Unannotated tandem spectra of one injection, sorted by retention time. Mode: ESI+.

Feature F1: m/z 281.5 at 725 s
<pre>
[81.2,0.10]
[93.2,0.08]
[95.2,0.12]
[107.2,0.08]
[123.2,0.10]
[133.2,0.13]
[137.2,0.12]
[147.3,0.11]
[203.4,0.12]
[221.4,0.35]
[231.4,0.12]
[249.4,1.00]
[263.5,0.11]
[281.5,0.26]
</pre>

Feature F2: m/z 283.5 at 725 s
<pre>
[57.1,0.26]
[69.1,0.21]
[81.2,0.38]
[93.2,0.21]
[95.2,0.34]
[97.2,0.24]
[107.2,0.31]
[109.2,0.27]
[121.2,0.28]
[125.2,0.21]
[173.5,0.24]
[195.4,1.00]
[265.4,0.79]
[283.5,0.61]
</pre>

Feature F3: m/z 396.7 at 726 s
<pre>
[71.2,0.22]
[83.2,0.05]
[85.2,0.26]
[89.1,1.00]
[130.2,0.12]
[133.2,0.60]
[151.2,0.05]
[173.5,0.07]
[177.3,0.12]
[195.3,0.05]
[229.4,0.12]
[239.4,0.38]
[379.7,0.97]
[380.7,0.19]
</pre>

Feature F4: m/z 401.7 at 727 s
<pre>
[95.2,0.04]
[109.2,0.03]
[121.2,0.03]
[137.2,0.05]
[173.5,0.05]
[201.3,0.07]
[303.5,0.07]
[321.5,0.04]
[335.6,0.10]
[353.6,0.04]
[367.6,0.03]
[371.6,0.05]
[401.6,0.06]
[401.7,1.00]
</pre>

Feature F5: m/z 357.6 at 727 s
<pre>
[67.1,0.01]
[69.1,0.02]
[81.2,0.02]
[83.2,0.02]
[95.2,0.04]
[107.2,0.02]
[109.2,0.03]
[121.2,0.02]
[123.2,0.02]
[126.3,0.02]
[133.2,0.01]
[149.3,0.02]
[357.6,0.04]
[357.6,1.00]
</pre>

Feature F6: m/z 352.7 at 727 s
<pre>
[71.2,0.23]
[83.2,0.04]
[85.2,0.27]
[89.1,1.00]
[107.2,0.04]
[130.2,0.11]
[133.2,0.39]
[151.2,0.06]
[177.3,0.10]
[195.3,0.48]
[229.4,0.05]
[321.5,0.04]
[335.6,0.77]
[336.6,0.16]
</pre>

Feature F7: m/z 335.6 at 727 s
<pre>
[71.2,0.30]
[85.2,0.30]
[89.1,1.00]
[107.2,0.05]
[130.2,0.05]
[133.2,0.41]
[151.2,0.08]
[173.5,0.05]
[177.3,0.08]
[195.3,0.30]
[303.5,0.08]
[303.5,0.05]
[335.6,0.18]
[335.6,0.15]
</pre>

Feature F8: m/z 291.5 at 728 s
<pre>
[57.1,0.47]
[69.1,0.03]
[71.2,0.37]
[81.2,0.03]
[83.2,0.03]
[85.2,0.32]
[89.1,1.00]
[107.2,0.06]
[107.2,0.03]
[130.2,0.11]
[133.2,0.24]
[151.2,0.47]
[173.5,0.03]
[291.5,0.04]
</pre>

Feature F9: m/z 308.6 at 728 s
<pre>
[59.1,0.06]
[71.2,0.34]
[83.2,0.04]
[85.2,0.27]
[89.1,1.00]
[107.2,0.06]
[130.2,0.05]
[133.2,0.28]
[151.2,0.91]
[173.5,0.06]
[229.4,0.04]
[277.5,0.09]
[291.5,0.43]
[292.5,0.05]
</pre>

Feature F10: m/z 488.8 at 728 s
<pre>
[89.1,0.60]
[107.2,0.29]
[121.2,0.41]
[133.2,0.65]
[165.3,0.53]
[177.3,0.28]
[233.4,0.31]
[277.5,0.49]
[359.6,0.88]
[471.8,1.00]
[472.8,0.42]
[488.8,0.64]
[488.8,0.31]
[488.8,0.53]
</pre>

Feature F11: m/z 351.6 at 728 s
<pre>
[71.2,0.33]
[85.2,0.31]
[89.1,0.95]
[95.2,0.28]
[123.2,0.23]
[133.2,0.44]
[163.2,0.38]
[173.5,0.29]
[195.3,0.53]
[287.4,0.36]
[319.5,0.48]
[335.6,1.00]
[351.6,0.72]
[351.6,0.27]
</pre>

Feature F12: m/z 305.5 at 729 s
<pre>
[105.2,0.07]
[119.2,0.35]
[133.2,0.12]
[143.2,0.05]
[145.2,0.05]
[147.3,0.05]
[161.3,0.28]
[173.5,0.05]
[245.4,0.18]
[255.4,0.06]
[273.5,1.00]
[274.5,0.09]
[305.5,0.04]
[305.5,0.18]
</pre>

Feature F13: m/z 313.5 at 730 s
<pre>
[95.2,0.04]
[109.2,0.04]
[165.3,0.08]
[165.3,0.04]
[173.5,0.06]
[207.3,0.36]
[245.4,0.03]
[249.4,1.00]
[250.4,0.09]
[263.5,0.16]
[281.5,0.42]
[281.5,0.16]
[282.5,0.03]
[313.5,0.08]
</pre>

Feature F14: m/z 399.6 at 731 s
<pre>
[83.2,0.18]
[84.2,0.10]
[99.1,0.17]
[101.2,0.17]
[102.2,0.10]
[142.3,0.06]
[143.2,0.18]
[199.3,1.00]
[200.3,0.55]
[201.3,0.07]
[271.4,0.12]
[299.5,0.39]
[300.5,0.79]
[301.5,0.10]
</pre>

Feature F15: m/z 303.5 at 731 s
<pre>
[81.2,0.12]
[145.2,0.12]
[147.2,0.11]
[157.3,0.21]
[159.2,0.13]
[161.3,0.37]
[173.3,0.35]
[175.2,0.42]
[211.3,0.11]
[225.4,0.11]
[243.4,0.28]
[253.4,0.36]
[271.4,1.00]
[303.5,0.25]
</pre>

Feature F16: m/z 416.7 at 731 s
<pre>
[109.2,0.19]
[199.3,0.27]
[207.3,0.18]
[289.5,0.44]
[299.5,0.36]
[307.5,0.25]
[317.5,0.84]
[321.6,0.24]
[335.6,1.00]
[349.6,0.83]
[367.6,0.41]
[381.6,0.16]
[399.6,0.35]
[399.7,0.16]
</pre>

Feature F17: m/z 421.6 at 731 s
<pre>
[147.1,0.21]
[173.5,0.04]
[188.2,0.02]
[203.2,0.02]
[221.3,0.08]
[262.3,0.02]
[321.5,0.26]
[322.5,0.03]
[421.7,1.00]
[421.7,0.01]
[421.7,0.01]
</pre>

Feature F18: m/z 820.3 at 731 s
<pre>
[147.1,0.08]
[173.5,0.01]
[173.5,0.02]
[173.5,0.06]
[203.2,0.02]
[221.3,0.03]
[321.5,0.16]
[322.5,0.04]
[421.7,1.00]
[422.7,0.34]
[422.7,0.01]
</pre>

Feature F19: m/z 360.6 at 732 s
<pre>
[81.2,0.28]
[95.2,0.28]
[109.2,0.28]
[121.2,0.17]
[123.2,0.17]
[135.3,0.19]
[215.4,0.51]
[233.4,0.52]
[261.4,0.26]
[265.5,1.00]
[266.5,0.17]
[279.5,0.45]
[311.5,0.40]
[360.7,0.17]
</pre>

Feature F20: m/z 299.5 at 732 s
<pre>
[57.1,1.00]
[69.1,0.26]
[81.2,0.31]
[83.2,0.40]
[107.2,0.34]
[109.2,0.29]
[199.3,0.71]
[203.4,0.46]
[221.4,0.42]
[249.4,0.80]
[263.5,0.25]
[267.5,0.56]
[285.5,0.76]
[299.5,0.34]
</pre>

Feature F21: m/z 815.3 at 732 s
<pre>
[173.5,0.24]
[199.3,0.35]
[299.5,0.35]
[300.5,0.09]
[310.1,0.06]
[313.6,0.11]
[350.1,0.07]
[399.6,1.00]
[400.6,0.39]
[421.7,0.08]
[538.3,0.07]
[590.1,0.34]
[676.8,0.07]
[811.2,0.07]
</pre>

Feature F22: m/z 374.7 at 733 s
<pre>
[69.1,0.89]
[81.2,0.71]
[83.2,0.53]
[93.2,0.43]
[95.2,0.79]
[97.2,0.47]
[109.2,0.52]
[121.2,0.58]
[133.2,0.54]
[173.5,0.60]
[231.4,0.76]
[249.5,0.64]
[313.6,1.00]
[345.5,0.41]
</pre>

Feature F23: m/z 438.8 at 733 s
<pre>
[89.1,0.12]
[133.2,0.09]
[173.5,0.08]
[198.3,0.33]
[239.4,0.25]
[248.5,0.27]
[294.5,0.10]
[308.6,0.69]
[309.6,0.12]
[378.7,0.17]
[392.7,1.00]
[393.7,0.21]
[420.7,0.18]
[438.8,0.30]
</pre>

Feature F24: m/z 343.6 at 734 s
<pre>
[81.2,0.75]
[95.2,0.79]
[109.2,0.56]
[123.2,0.37]
[129.2,0.86]
[133.2,0.31]
[135.3,0.35]
[173.5,0.30]
[215.4,0.57]
[233.4,0.55]
[241.4,0.89]
[265.5,0.86]
[295.5,0.40]
[311.5,1.00]
</pre>

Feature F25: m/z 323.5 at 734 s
<pre>
[67.1,0.23]
[71.2,0.22]
[81.2,0.34]
[95.2,0.48]
[107.2,0.24]
[109.2,0.40]
[111.2,0.18]
[121.2,0.21]
[133.2,0.21]
[151.3,0.19]
[173.5,0.33]
[265.5,0.19]
[275.5,0.74]
[293.5,1.00]
</pre>

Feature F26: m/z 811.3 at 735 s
<pre>
[95.2,0.08]
[146.9,0.07]
[173.5,0.11]
[239.5,0.07]
[311.6,0.30]
[312.6,0.24]
[313.3,0.06]
[313.6,1.00]
[314.6,0.31]
[315.6,0.07]
[539.8,0.11]
[550.0,0.23]
[551.0,0.32]
[552.0,0.40]
</pre>

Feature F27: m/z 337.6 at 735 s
<pre>
[81.2,0.23]
[93.2,0.18]
[99.1,0.26]
[107.2,0.22]
[119.2,0.18]
[121.2,0.18]
[137.2,0.35]
[139.2,1.00]
[145.2,0.17]
[173.5,0.46]
[197.3,0.50]
[273.5,0.33]
[277.5,0.18]
[305.5,0.87]
</pre>

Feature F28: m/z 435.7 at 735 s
<pre>
[95.2,0.08]
[107.2,0.09]
[109.2,0.09]
[121.2,0.06]
[133.2,0.08]
[173.5,0.13]
[239.4,0.09]
[299.6,0.09]
[301.5,0.07]
[349.5,0.07]
[387.6,0.11]
[435.7,0.26]
[435.7,1.00]
[435.7,0.09]
</pre>

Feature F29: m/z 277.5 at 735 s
<pre>
[67.1,0.21]
[69.1,0.16]
[79.1,0.19]
[81.2,0.27]
[93.2,0.45]
[95.2,0.19]
[107.2,0.29]
[121.2,0.22]
[135.3,0.17]
[147.3,0.17]
[173.5,0.43]
[277.5,0.17]
[277.5,0.15]
[277.5,1.00]
</pre>

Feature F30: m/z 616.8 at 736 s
<pre>
[117.2,0.02]
[173.5,0.05]
[175.2,0.02]
[251.3,0.36]
[252.3,0.04]
[263.3,0.08]
[291.4,1.00]
[292.4,0.16]
[349.5,0.18]
[350.5,0.03]
[585.9,0.02]
[599.8,0.09]
[600.8,0.03]
[616.9,0.03]
</pre>

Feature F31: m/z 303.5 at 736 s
<pre>
[117.2,0.11]
[119.2,0.14]
[131.2,0.16]
[143.2,0.15]
[145.2,0.20]
[146.2,0.12]
[147.2,0.37]
[159.2,0.44]
[161.3,0.14]
[169.3,0.12]
[173.3,0.27]
[243.4,0.36]
[271.4,1.00]
[303.5,0.38]
</pre>

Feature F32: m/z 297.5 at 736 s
<pre>
[67.1,0.21]
[81.2,0.37]
[83.2,0.28]
[93.2,0.23]
[95.2,0.59]
[107.2,0.35]
[109.2,0.30]
[111.2,0.56]
[121.2,0.33]
[209.4,0.63]
[237.4,0.36]
[247.4,0.42]
[265.4,1.00]
[283.5,0.49]
</pre>

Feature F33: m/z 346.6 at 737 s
<pre>
[95.2,0.07]
[109.2,0.05]
[111.2,0.13]
[121.2,0.06]
[173.5,0.06]
[191.4,0.06]
[201.4,0.06]
[209.4,0.18]
[237.4,0.14]
[265.4,0.23]
[283.5,1.00]
[284.5,0.13]
[297.5,0.21]
[328.6,0.11]
</pre>

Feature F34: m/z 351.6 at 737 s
<pre>
[81.2,0.25]
[95.2,0.09]
[109.2,0.37]
[123.2,0.06]
[151.2,0.07]
[163.2,0.23]
[175.2,0.06]
[177.3,0.25]
[259.4,0.27]
[287.4,0.72]
[288.5,0.13]
[319.5,1.00]
[320.5,0.21]
[351.6,0.17]
</pre>

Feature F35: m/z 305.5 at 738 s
<pre>
[93.2,0.05]
[105.2,0.06]
[107.2,0.07]
[119.2,0.09]
[133.2,0.09]
[145.2,0.09]
[157.3,0.05]
[161.3,0.31]
[227.4,0.05]
[245.4,0.17]
[255.4,0.06]
[273.5,1.00]
[274.5,0.09]
[305.5,0.06]
</pre>

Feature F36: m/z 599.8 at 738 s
<pre>
[99.2,0.03]
[173.5,0.04]
[175.2,0.03]
[197.2,0.02]
[251.3,0.97]
[252.3,0.12]
[263.3,0.12]
[291.4,1.00]
[292.4,0.17]
[349.5,0.16]
[350.5,0.04]
[399.6,0.02]
[413.7,0.04]
[599.9,0.04]
</pre>

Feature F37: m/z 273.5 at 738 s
<pre>
[93.2,0.13]
[95.2,0.13]
[105.2,0.16]
[107.2,0.13]
[119.2,0.22]
[131.2,0.15]
[133.2,0.23]
[145.2,0.20]
[147.2,0.13]
[157.3,0.12]
[161.3,0.57]
[245.4,0.30]
[255.4,0.13]
[273.5,1.00]
</pre>

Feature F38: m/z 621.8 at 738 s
<pre>
[95.2,0.04]
[123.2,0.03]
[145.2,0.03]
[173.5,0.11]
[251.3,0.04]
[263.4,0.04]
[273.3,0.35]
[274.3,0.05]
[314.4,0.11]
[371.5,0.51]
[372.5,0.09]
[621.8,1.00]
[621.9,0.07]
[622.0,0.24]
</pre>

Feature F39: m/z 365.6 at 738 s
<pre>
[69.1,0.04]
[81.2,0.03]
[95.2,0.03]
[107.2,0.04]
[121.2,0.04]
[173.5,0.10]
[305.5,0.03]
[315.5,0.04]
[333.5,0.05]
[333.6,0.03]
[347.6,0.03]
[365.6,1.00]
[365.6,0.22]
[365.7,0.03]
</pre>

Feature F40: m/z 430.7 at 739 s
<pre>
[81.2,0.16]
[95.2,0.17]
[107.2,0.14]
[109.2,0.15]
[121.2,0.18]
[303.5,0.54]
[313.5,0.14]
[331.6,0.89]
[332.6,0.14]
[349.6,1.00]
[350.6,0.19]
[363.6,0.61]
[381.6,0.53]
[395.7,0.15]
</pre>

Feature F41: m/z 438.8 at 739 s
<pre>
[83.2,0.08]
[89.1,0.18]
[124.2,0.09]
[133.2,0.15]
[184.3,0.60]
[239.4,0.27]
[262.5,0.12]
[308.6,0.08]
[322.6,0.31]
[378.7,0.15]
[392.7,1.00]
[393.7,0.20]
[420.7,0.14]
[438.8,0.30]
</pre>

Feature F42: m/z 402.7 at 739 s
<pre>
[71.2,0.45]
[81.2,0.39]
[95.2,0.54]
[99.2,0.47]
[107.2,0.36]
[109.2,0.44]
[120.2,1.00]
[173.5,0.74]
[251.4,0.33]
[321.5,0.35]
[335.6,0.35]
[353.6,0.56]
[402.6,0.30]
[402.7,0.64]
</pre>

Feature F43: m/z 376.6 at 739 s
<pre>
[83.2,0.14]
[97.2,0.23]
[107.2,0.09]
[111.2,0.06]
[125.2,0.38]
[135.2,0.09]
[153.2,0.10]
[157.3,0.09]
[189.3,0.25]
[203.3,1.00]
[204.3,0.09]
[217.4,0.08]
[345.6,0.20]
[359.6,0.06]
</pre>

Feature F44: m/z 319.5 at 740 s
<pre>
[67.1,0.10]
[81.2,0.19]
[95.2,0.10]
[107.2,0.11]
[109.2,0.22]
[135.2,0.13]
[161.2,0.28]
[163.2,0.23]
[177.3,0.20]
[231.4,0.50]
[259.4,0.24]
[279.4,0.61]
[287.4,1.00]
[319.5,0.55]
</pre>

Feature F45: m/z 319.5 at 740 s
<pre>
[81.2,0.30]
[107.2,0.16]
[109.2,0.27]
[161.2,0.42]
[163.2,0.19]
[173.5,0.16]
[177.3,0.21]
[219.3,0.19]
[231.4,0.52]
[259.4,0.30]
[279.4,1.00]
[287.4,0.98]
[288.5,0.16]
[319.5,0.46]
</pre>

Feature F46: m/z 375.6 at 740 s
<pre>
[83.2,0.17]
[97.2,0.25]
[107.2,0.11]
[111.2,0.12]
[125.2,0.48]
[153.2,0.12]
[157.3,0.12]
[185.3,0.24]
[189.3,0.37]
[203.3,1.00]
[217.4,0.14]
[335.6,0.19]
[345.6,0.32]
[375.6,0.17]
</pre>

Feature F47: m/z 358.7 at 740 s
<pre>
[69.1,0.30]
[83.2,0.48]
[95.2,0.33]
[97.2,0.46]
[107.2,0.34]
[109.2,0.31]
[111.2,0.30]
[125.2,0.82]
[189.3,0.38]
[193.3,1.00]
[203.3,0.84]
[277.5,0.89]
[291.5,0.36]
[309.5,0.54]
</pre>

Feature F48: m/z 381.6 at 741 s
<pre>
[81.2,0.06]
[95.2,0.09]
[107.2,0.05]
[109.2,0.10]
[119.2,0.05]
[121.2,0.09]
[135.3,0.05]
[155.3,0.10]
[173.5,0.10]
[262.5,0.05]
[283.5,0.07]
[349.6,0.06]
[381.6,1.00]
[381.6,0.21]
</pre>

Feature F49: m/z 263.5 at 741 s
<pre>
[81.2,0.26]
[93.2,0.23]
[95.2,0.24]
[107.2,0.20]
[109.2,0.20]
[121.2,0.20]
[173.5,0.19]
[204.4,0.18]
[207.3,0.28]
[222.4,1.00]
[235.4,0.33]
[245.4,0.24]
[263.4,0.87]
[263.5,0.92]
</pre>

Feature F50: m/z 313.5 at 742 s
<pre>
[69.1,0.07]
[81.2,0.10]
[83.2,0.07]
[95.2,0.09]
[107.2,0.07]
[109.2,0.07]
[147.3,0.07]
[173.5,0.07]
[217.4,0.11]
[235.4,0.21]
[245.4,0.10]
[263.5,1.00]
[264.5,0.08]
[281.5,0.18]
</pre>

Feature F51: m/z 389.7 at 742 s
<pre>
[67.1,0.66]
[71.1,0.35]
[81.2,0.94]
[83.2,0.48]
[95.2,0.92]
[109.2,0.80]
[155.3,0.68]
[173.3,0.49]
[187.3,0.85]
[277.5,0.36]
[293.5,0.56]
[325.6,0.40]
[349.6,0.51]
[389.7,1.00]
</pre>

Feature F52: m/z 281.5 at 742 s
<pre>
[57.1,0.21]
[67.1,0.21]
[69.1,0.21]
[81.2,0.25]
[95.2,0.36]
[119.2,0.30]
[121.2,0.20]
[123.2,0.24]
[133.2,0.24]
[137.2,0.25]
[151.3,0.38]
[249.4,1.00]
[263.5,0.70]
[281.5,0.39]
</pre>

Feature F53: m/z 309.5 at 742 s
<pre>
[67.1,0.21]
[71.2,0.19]
[81.2,0.29]
[93.2,0.28]
[95.2,0.24]
[107.2,0.21]
[137.2,0.50]
[151.2,0.21]
[179.3,0.35]
[193.3,0.50]
[250.5,0.31]
[277.5,0.77]
[277.5,1.00]
[309.5,0.33]
</pre>

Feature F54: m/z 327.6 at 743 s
<pre>
[69.1,0.10]
[81.2,0.12]
[83.2,0.12]
[95.2,0.14]
[107.2,0.10]
[109.2,0.12]
[135.3,0.11]
[231.4,0.11]
[249.5,0.16]
[259.5,0.16]
[277.5,1.00]
[278.5,0.13]
[309.5,0.19]
[327.7,0.19]
</pre>

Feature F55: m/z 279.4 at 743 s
<pre>
[57.1,0.03]
[81.2,0.02]
[95.2,0.02]
[121.2,0.01]
[145.2,0.01]
[149.2,0.23]
[173.5,0.02]
[201.2,0.02]
[219.3,0.36]
[220.3,0.01]
[247.4,0.02]
[279.4,1.00]
[279.5,0.03]
[279.5,0.01]
</pre>

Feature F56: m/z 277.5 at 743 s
<pre>
[67.1,0.20]
[81.2,0.27]
[93.2,0.34]
[95.2,0.22]
[107.2,0.27]
[121.2,0.26]
[135.3,0.19]
[137.2,0.31]
[147.3,0.20]
[151.2,0.18]
[173.5,0.24]
[259.5,0.18]
[277.5,0.21]
[277.5,1.00]
</pre>

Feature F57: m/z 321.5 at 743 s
<pre>
[81.2,0.14]
[97.2,0.17]
[107.2,0.17]
[151.2,0.17]
[163.2,0.19]
[164.2,0.25]
[191.3,0.39]
[192.3,0.56]
[234.4,0.20]
[235.4,0.21]
[262.4,0.19]
[263.5,0.42]
[290.5,1.00]
[291.5,0.71]
</pre>

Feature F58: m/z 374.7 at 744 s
<pre>
[81.2,0.18]
[83.2,0.10]
[95.2,0.23]
[109.2,0.29]
[123.2,0.15]
[187.3,0.18]
[201.3,0.16]
[215.4,0.11]
[265.5,0.10]
[279.5,0.37]
[293.5,0.13]
[307.5,0.10]
[325.6,0.32]
[374.7,1.00]
</pre>

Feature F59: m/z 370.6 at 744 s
<pre>
[81.2,0.16]
[93.2,0.17]
[95.2,0.17]
[109.2,0.17]
[121.2,0.17]
[125.2,0.17]
[173.5,0.27]
[191.3,0.63]
[203.3,0.15]
[289.5,1.00]
[290.5,0.23]
[321.5,0.66]
[321.6,0.16]
[370.6,0.66]
</pre>

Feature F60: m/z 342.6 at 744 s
<pre>
[81.1,0.56]
[95.2,0.15]
[125.2,1.00]
[173.5,0.17]
[179.3,0.83]
[193.3,0.20]
[209.4,0.21]
[211.3,0.87]
[225.4,0.20]
[261.4,0.15]
[275.5,0.16]
[278.5,0.21]
[279.5,0.45]
[297.5,0.64]
</pre>

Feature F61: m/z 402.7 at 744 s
<pre>
[81.2,0.24]
[85.2,0.30]
[95.2,0.34]
[109.2,0.23]
[113.2,0.38]
[120.2,1.00]
[121.2,0.23]
[125.2,0.21]
[173.5,0.22]
[293.5,0.23]
[335.6,0.26]
[342.6,0.30]
[353.6,0.32]
[402.7,0.95]
</pre>

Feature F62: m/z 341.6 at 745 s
<pre>
[71.2,0.08]
[81.2,0.09]
[95.2,0.09]
[125.2,0.65]
[167.3,0.12]
[179.3,0.20]
[193.3,0.16]
[211.3,0.17]
[225.4,0.11]
[249.4,0.16]
[277.5,0.45]
[277.5,0.09]
[309.5,0.24]
[341.7,1.00]
</pre>

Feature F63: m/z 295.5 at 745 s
<pre>
[69.1,0.26]
[81.2,0.26]
[93.2,0.22]
[95.2,0.42]
[107.2,0.23]
[109.2,0.34]
[121.2,0.24]
[125.2,0.23]
[135.3,0.26]
[209.4,0.58]
[251.4,0.25]
[265.4,0.29]
[279.5,1.00]
[279.5,0.26]
</pre>

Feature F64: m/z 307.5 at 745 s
<pre>
[59.1,0.22]
[67.1,0.31]
[69.1,0.22]
[71.2,0.30]
[81.2,0.30]
[93.2,0.30]
[95.2,0.28]
[107.2,0.27]
[109.2,0.24]
[121.2,0.23]
[173.5,0.40]
[250.5,0.28]
[277.5,0.53]
[277.5,1.00]
</pre>

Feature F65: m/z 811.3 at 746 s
<pre>
[89.1,0.07]
[109.2,0.06]
[133.2,0.08]
[173.5,0.54]
[275.4,0.06]
[311.6,0.30]
[312.6,0.28]
[313.6,1.00]
[314.6,0.32]
[539.8,0.13]
[550.0,0.16]
[551.0,0.27]
[552.0,0.41]
[795.3,0.06]
</pre>

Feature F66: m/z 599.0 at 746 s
<pre>
[89.1,0.10]
[109.2,0.15]
[146.8,0.10]
[157.3,0.10]
[173.5,0.09]
[229.3,0.11]
[270.5,0.45]
[288.6,0.13]
[317.5,0.13]
[453.7,0.10]
[485.7,0.49]
[598.9,0.17]
[598.9,0.26]
[599.1,1.00]
</pre>

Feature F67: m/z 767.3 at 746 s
<pre>
[87.1,0.12]
[89.1,0.40]
[121.2,0.10]
[131.2,0.14]
[133.2,0.57]
[173.5,0.13]
[175.3,0.11]
[177.3,0.16]
[247.5,0.23]
[291.5,0.33]
[292.5,0.12]
[750.2,0.40]
[751.3,0.28]
[767.3,1.00]
</pre>

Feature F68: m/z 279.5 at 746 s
<pre>
[67.1,0.05]
[81.2,0.08]
[93.2,0.03]
[95.2,0.06]
[107.2,0.03]
[109.2,0.05]
[131.2,0.04]
[149.2,0.11]
[201.2,0.10]
[219.3,0.36]
[220.3,0.06]
[279.4,1.00]
[279.5,0.07]
[279.5,0.04]
</pre>

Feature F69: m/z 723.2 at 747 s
<pre>
[85.2,0.16]
[87.1,0.23]
[89.1,1.00]
[121.2,0.13]
[133.2,0.71]
[147.2,0.10]
[165.3,0.11]
[173.5,0.25]
[177.3,0.25]
[247.5,0.40]
[291.5,0.63]
[706.2,0.44]
[707.2,0.39]
[723.2,0.82]
</pre>

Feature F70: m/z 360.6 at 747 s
<pre>
[81.2,0.16]
[95.2,0.18]
[109.2,0.12]
[209.4,0.27]
[251.4,0.38]
[261.4,0.26]
[279.5,1.00]
[280.5,0.15]
[297.5,0.98]
[298.5,0.16]
[311.5,0.43]
[312.5,0.11]
[360.6,0.33]
[360.7,0.13]
</pre>

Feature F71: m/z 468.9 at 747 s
<pre>
[71.2,0.03]
[89.1,0.61]
[130.2,0.06]
[133.2,0.44]
[173.5,0.04]
[177.3,0.13]
[195.3,0.04]
[239.4,0.09]
[283.5,1.00]
[284.5,0.14]
[451.8,0.07]
[468.7,0.03]
[468.8,0.13]
[468.9,0.05]
</pre>

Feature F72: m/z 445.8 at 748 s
<pre>
[102.2,0.13]
[120.2,1.00]
[130.2,0.06]
[159.2,0.76]
[177.3,0.04]
[201.3,0.04]
[280.5,0.05]
[298.6,0.06]
[326.6,0.17]
[409.7,0.09]
[427.7,0.61]
[428.7,0.15]
[445.7,0.10]
[445.7,0.06]
</pre>

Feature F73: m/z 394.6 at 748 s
<pre>
[81.2,0.32]
[89.1,0.69]
[95.2,0.24]
[107.2,0.24]
[109.2,0.25]
[133.2,0.36]
[173.5,0.30]
[195.3,1.00]
[249.4,0.24]
[259.4,0.27]
[277.5,0.30]
[309.5,0.32]
[331.5,0.24]
[363.6,0.24]
</pre>

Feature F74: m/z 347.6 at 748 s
<pre>
[81.2,0.04]
[95.2,0.03]
[107.2,0.04]
[109.2,0.05]
[113.2,0.04]
[146.8,0.03]
[173.5,0.04]
[287.5,0.04]
[315.5,0.06]
[347.4,0.24]
[347.5,0.03]
[347.6,1.00]
[347.6,0.05]
[347.7,0.05]
</pre>

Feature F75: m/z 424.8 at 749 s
<pre>
[71.2,0.03]
[85.2,0.02]
[89.1,0.42]
[109.2,0.01]
[130.2,0.04]
[133.2,0.40]
[134.2,0.02]
[151.2,0.04]
[173.5,0.04]
[177.3,0.07]
[195.3,0.05]
[239.4,1.00]
[240.4,0.09]
[407.7,0.06]
</pre>

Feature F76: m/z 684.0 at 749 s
<pre>
[105.2,0.10]
[109.2,0.04]
[121.2,0.04]
[121.2,0.04]
[133.2,0.04]
[155.3,0.04]
[173.5,0.17]
[173.5,0.15]
[173.6,0.04]
[305.5,0.04]
[359.4,0.05]
[684.0,0.13]
[684.0,0.15]
[684.1,1.00]
</pre>

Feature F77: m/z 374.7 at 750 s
<pre>
[81.2,0.19]
[95.2,0.22]
[109.2,0.20]
[123.2,0.14]
[229.4,0.21]
[247.5,0.27]
[265.5,0.16]
[275.5,0.34]
[279.5,1.00]
[280.5,0.21]
[293.5,0.59]
[294.5,0.12]
[325.6,0.46]
[343.6,0.12]
</pre>

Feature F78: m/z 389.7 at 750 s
<pre>
[67.1,0.55]
[69.1,0.32]
[81.2,0.98]
[83.2,0.30]
[95.2,1.00]
[109.2,0.57]
[123.2,0.40]
[137.3,0.25]
[261.5,0.30]
[293.5,0.82]
[325.6,0.36]
[349.6,0.27]
[389.6,0.25]
[389.7,0.84]
</pre>

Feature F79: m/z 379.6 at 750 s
<pre>
[71.2,0.02]
[89.1,0.23]
[107.2,0.01]
[107.2,0.02]
[121.2,0.01]
[133.2,0.13]
[151.2,0.02]
[177.3,0.02]
[195.3,0.44]
[347.6,0.02]
[348.6,0.01]
[363.7,0.02]
[379.6,1.00]
[379.7,0.02]
</pre>

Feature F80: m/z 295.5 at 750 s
<pre>
[57.1,0.12]
[67.1,0.14]
[69.1,0.14]
[81.2,0.18]
[85.2,0.16]
[93.2,0.13]
[95.1,0.14]
[95.2,0.22]
[147.3,0.12]
[165.3,0.26]
[173.5,0.17]
[263.5,0.18]
[277.5,0.51]
[295.5,1.00]
</pre>

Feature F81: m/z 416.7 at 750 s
<pre>
[137.2,0.39]
[173.5,0.14]
[275.5,0.19]
[289.5,0.16]
[307.5,0.25]
[317.5,1.00]
[318.5,0.14]
[321.6,0.12]
[335.6,0.19]
[349.6,0.68]
[350.6,0.15]
[367.6,0.20]
[385.6,0.13]
[416.7,0.30]
</pre>

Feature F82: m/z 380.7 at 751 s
<pre>
[71.2,0.04]
[85.2,0.03]
[89.1,0.45]
[90.2,0.01]
[95.2,0.01]
[107.2,0.04]
[130.2,0.03]
[133.2,0.26]
[151.2,0.05]
[177.3,0.06]
[195.3,1.00]
[196.3,0.07]
[363.7,0.04]
[380.6,0.22]
</pre>

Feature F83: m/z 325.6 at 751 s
<pre>
[69.1,0.12]
[81.2,0.12]
[95.2,0.17]
[109.2,0.12]
[165.3,0.13]
[173.5,0.17]
[231.4,0.11]
[249.5,0.15]
[277.5,0.89]
[278.5,0.12]
[295.5,1.00]
[296.5,0.14]
[309.5,0.12]
[313.5,0.14]
</pre>

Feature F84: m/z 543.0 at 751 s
<pre>
[71.2,0.15]
[89.1,1.00]
[133.2,0.74]
[142.2,0.18]
[173.5,0.30]
[173.5,0.16]
[177.3,0.20]
[327.5,0.23]
[371.6,0.27]
[525.9,0.46]
[526.9,0.29]
[542.8,0.13]
[542.9,0.20]
[543.0,0.37]
</pre>

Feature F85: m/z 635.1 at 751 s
<pre>
[85.2,0.16]
[87.1,0.16]
[89.1,0.79]
[121.2,0.18]
[133.2,0.86]
[165.3,0.20]
[177.3,0.27]
[247.5,0.35]
[291.5,0.55]
[335.6,0.13]
[491.8,0.13]
[618.0,0.89]
[619.0,0.35]
[635.1,1.00]
</pre>

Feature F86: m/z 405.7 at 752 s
<pre>
[69.1,0.38]
[81.2,0.39]
[89.1,0.35]
[93.2,0.35]
[95.2,0.39]
[109.2,0.37]
[133.2,0.37]
[207.3,0.35]
[309.5,0.47]
[315.5,0.33]
[357.6,0.46]
[365.6,0.51]
[374.6,1.00]
[375.6,0.54]
</pre>

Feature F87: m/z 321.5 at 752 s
<pre>
[71.2,0.20]
[151.2,0.22]
[163.2,0.23]
[173.5,0.19]
[191.3,0.28]
[192.3,0.20]
[205.3,0.29]
[219.4,0.16]
[233.4,0.25]
[261.4,0.44]
[280.4,0.19]
[289.5,1.00]
[321.5,0.18]
[321.6,0.18]
</pre>

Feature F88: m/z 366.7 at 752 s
<pre>
[71.2,0.13]
[85.2,0.12]
[89.1,0.70]
[109.2,0.09]
[133.2,0.35]
[173.5,0.11]
[177.3,0.08]
[195.3,1.00]
[213.3,0.07]
[219.4,0.07]
[317.5,0.08]
[349.6,0.29]
[366.6,0.23]
[366.8,0.14]
</pre>

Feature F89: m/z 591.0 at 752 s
<pre>
[85.2,0.20]
[87.1,0.15]
[89.1,1.00]
[121.2,0.27]
[133.2,0.83]
[165.3,0.26]
[177.3,0.29]
[247.5,0.37]
[291.5,0.61]
[292.5,0.15]
[447.7,0.20]
[574.0,0.89]
[575.0,0.43]
[591.0,0.72]
</pre>

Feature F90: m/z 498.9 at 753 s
<pre>
[71.2,0.13]
[85.2,0.16]
[89.1,1.00]
[109.2,0.08]
[133.2,0.58]
[173.5,0.13]
[177.3,0.15]
[283.5,0.15]
[327.5,0.20]
[481.9,0.50]
[482.9,0.24]
[498.7,0.11]
[498.8,0.13]
[498.9,0.22]
</pre>

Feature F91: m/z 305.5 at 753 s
<pre>
[67.1,0.14]
[71.2,0.22]
[81.2,0.21]
[89.1,0.53]
[91.1,0.14]
[105.2,0.12]
[119.2,0.20]
[131.2,0.13]
[145.2,0.16]
[147.2,0.13]
[151.2,0.31]
[273.5,0.46]
[305.5,0.17]
[305.6,1.00]
</pre>

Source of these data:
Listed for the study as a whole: Synechococcus, environmental samples
Acquired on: Orbitrap ID-X
Sample: extract: PPL solid-phase extraction; method: Orbitrap ID-X, positive mode, MS2
Data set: DOM Interlab-LCMS 2021 - lab13
